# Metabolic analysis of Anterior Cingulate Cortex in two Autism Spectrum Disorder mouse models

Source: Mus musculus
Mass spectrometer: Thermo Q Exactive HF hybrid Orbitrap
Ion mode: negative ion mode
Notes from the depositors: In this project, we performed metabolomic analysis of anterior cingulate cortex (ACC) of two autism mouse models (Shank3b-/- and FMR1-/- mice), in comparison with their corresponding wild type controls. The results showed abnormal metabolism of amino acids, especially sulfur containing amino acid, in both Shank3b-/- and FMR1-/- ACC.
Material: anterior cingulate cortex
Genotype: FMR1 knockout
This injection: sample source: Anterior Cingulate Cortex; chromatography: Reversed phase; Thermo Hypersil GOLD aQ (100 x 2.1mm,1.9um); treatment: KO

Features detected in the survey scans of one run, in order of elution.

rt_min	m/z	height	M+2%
0.05	160.9360	3.1e5	-
0.05	141.0174	1.9e5	-
0.08	142.9254	1.4e5	-
0.10	115.9211	2.6e5	-
0.13	160.9360	2.2e5	-
0.13	142.9254	1.4e5	-
0.13	235.9742	1.2e5	-
0.19	141.0174	1.7e5	-
0.19	159.0111	1.3e5	-
0.19	234.9763	1.2e5	-
0.22	145.0319	1.7e5	-
0.22	101.0055	1.4e5	-
0.22	177.0218	1.2e5	-
0.22	105.0197	1.1e5	-
0.29	220.8997	1.3e5	-
0.30	116.9290	1.0e6	-
0.30	115.9212	9.0e5	-
0.30	164.8960	8.3e5	-
0.30	161.8946	8.0e5	-
0.30	158.8937	7.3e5	-
0.30	204.9045	3.5e5	-
0.30	201.9049	2.4e5	-
0.30	149.0100	2.4e5	-
0.30	202.9040	2.2e5	-
0.30	198.9059	2.1e5	-
0.30	161.8865	1.6e5	-
0.30	206.9067	1.6e5	-
0.30	195.0322	1.6e5	-
0.30	203.9053	1.4e5	-
0.30	200.9042	1.3e5	-
0.30	178.8889	1.3e5	-
0.30	132.9239	1.1e5	-
0.30	117.9291	1.1e5	-
0.37	116.9289	5.2e5	-
0.37	115.9211	2.1e5	-
0.37	162.8939	1.9e5	-
0.37	160.8932	1.3e5	-
0.37	159.8943	1.2e5	-
0.37	156.8952	1.1e5	-
0.40	116.9290	8.9e5	-
0.40	162.8941	6.9e5	-
0.40	159.8944	4.4e5	-
0.40	156.8953	4.1e5	-
0.40	164.8960	2.7e5	-
0.40	115.9212	2.5e5	-
0.40	117.9292	1.0e5	-
0.43	583.9720	2.2e5	1
0.43	165.0412	2.1e5	-
0.43	163.0619	1.3e5	-
0.44	116.9290	1.1e6	-
0.44	162.8940	4.4e5	-
0.44	160.8932	3.0e5	-
0.44	159.8944	2.7e5	-
0.44	115.9212	2.6e5	-
0.44	161.8946	1.5e5	-
0.44	132.9239	1.2e5	-
0.44	117.9292	1.1e5	-
0.44	141.0178	1.0e5	-
0.48	239.0600	1.1e6	-
0.49	225.0257	1.8e5	-
0.52	158.8938	1.1e6	-
0.52	117.9292	1.0e6	-
0.52	118.9248	9.2e5	-
0.52	159.9397	9.0e5	-
0.52	204.9431	5.1e5	-
0.52	131.0142	3.1e5	-
0.52	203.9467	2.4e5	-
0.52	130.0178	2.2e5	-
0.52	174.9346	1.8e5	-
0.52	116.9060	1.3e5	-
0.52	173.9101	1.0e5	-
0.53	174.9551	1.1e6	-
0.53	220.9607	1.0e6	-
0.53	113.9267	5.4e5	-
0.53	218.9587	5.3e5	-
0.53	276.8338	2.0e5	-
0.53	174.9090	1.9e5	-
0.53	278.8344	1.6e5	-
0.54	132.9239	8.0e5	-
0.54	100.9263	3.8e5	-
0.54	117.9195	3.7e5	-
0.54	431.8891	2.8e5	-
0.54	399.9804	1.6e5	-
0.54	131.9448	1.3e5	-
0.54	554.8523	1.2e5	-
0.54	398.9830	1.1e5	-
0.54	232.9757	1.1e5	-
0.55	211.9198	1.1e6	-
0.55	233.8677	8.8e5	-
0.55	449.8990	8.4e5	-
0.55	159.9396	7.5e5	-
0.55	388.8796	7.0e5	-
0.55	564.8422	5.8e5	-
0.55	142.9254	5.5e5	-
0.55	387.8815	5.5e5	-
0.55	446.9057	5.5e5	-
0.55	343.8998	4.7e5	-
0.55	410.8280	4.2e5	-
0.55	342.9022	4.1e5	-
0.55	232.8701	3.8e5	-
0.55	217.0036	3.7e5	-
0.55	229.9305	3.7e5	-
0.55	406.8906	3.0e5	-
0.55	167.9299	2.7e5	-
0.55	389.8769	2.5e5	-
0.55	432.8877	2.5e5	-
0.55	270.9429	2.5e5	-
0.55	161.9360	2.5e5	-
0.55	405.8926	2.4e5	-
0.55	353.9443	2.2e5	-
0.55	433.8870	2.2e5	-
0.55	434.8852	2.1e5	-
0.55	169.9092	2.0e5	-
0.55	217.9610	1.8e5	-
0.55	470.8831	1.7e5	-
0.55	272.9391	1.5e5	-
0.55	370.0517	1.5e5	-
0.55	303.9617	1.4e5	-
0.55	371.0501	1.4e5	-
0.55	344.8976	1.4e5	-
0.55	459.8418	1.4e5	-
0.55	210.9318	1.4e5	-
0.55	393.9639	1.4e5	-
0.55	347.8772	1.4e5	-
0.55	460.8391	1.2e5	-
0.55	209.9483	1.1e5	-
0.55	213.9090	1.1e5	-
0.56	235.9069	7.5e5	-
0.56	234.9094	4.0e5	-
0.56	184.8962	1.7e5	-
0.56	236.9041	1.6e5	-
0.56	279.8325	1.2e5	-
0.60	129.0926	1.6e5	-
0.62	234.9145	1.9e5	-
0.63	289.8971	1.0e5	-
0.63	146.0252	8.8e5	-
0.63	112.0521	7.2e5	-
0.63	115.0769	2.9e5	-
0.63	143.1082	1.9e5	-
0.63	179.0146	1.0e5	-
0.69	235.9080	2.8e5	-
0.69	234.9110	1.7e5	-
0.70	236.0434	1.6e5	-
0.70	235.0451	1.0e5	-
0.72	236.0362	2.1e5	-
0.72	171.0206	2.3e5	-
0.76	235.9115	2.3e5	-
0.76	171.1396	1.5e5	-
0.77	121.0299	6.5e5	-
0.77	235.9039	1.0e5	-
0.78	204.0306	6.1e5	-
0.83	281.2493	6.1e5	-
0.83	122.0252	2.6e5	-
0.86	235.9070	2.6e5	-
0.88	234.9095	1.6e5	-
0.95	234.9138	1.5e5	-
0.95	236.0353	1.4e5	-
0.96	111.0204	1.6e5	-
0.96	285.8886	1.4e5	-
0.96	235.9113	2.2e5	-
0.97	201.0260	7.2e5	-
1.00	235.9089	2.6e5	-
1.00	234.9115	1.5e5	-
1.03	287.9950	2.4e5	-
1.03	236.0426	2.0e5	-
1.03	235.0445	1.3e5	-
1.03	223.0831	1.2e5	-
1.03	376.9795	1.2e5	-
1.04	302.0525	5.4e5	-
1.04	118.9246	2.5e5	-
1.04	162.9315	1.8e5	-
1.04	240.0519	1.7e5	-
1.04	203.0236	1.1e5	-
1.05	117.9291	1.0e6	-
1.05	238.9133	7.6e5	-
1.05	320.0631	6.8e5	-
1.05	114.9345	4.2e5	-
1.05	118.9273	2.4e5	-
1.05	240.8713	1.8e5	-
1.05	238.8707	1.4e5	-
1.05	240.9093	1.3e5	-
1.05	234.8728	1.0e5	-
1.05	237.8718	1.0e5	-
1.05	110.0252	1.0e5	-
1.07	216.8543	7.0e5	-
1.07	215.0105	6.2e5	-
1.07	404.1321	5.4e5	-
1.07	316.8909	2.6e5	-
1.07	195.9061	2.4e5	-
1.07	511.8486	2.1e5	-
1.07	237.9169	2.0e5	-
1.07	424.9204	1.9e5	-
1.07	239.9132	1.5e5	-
1.07	367.4487	1.0e5	-
1.07	421.0199	1.0e5	-
1.07	360.9715	1.1e6	-
1.07	360.0017	1.0e6	-
1.07	396.9040	7.6e5	14
1.07	308.9787	7.0e5	-
1.07	211.0017	5.0e5	-
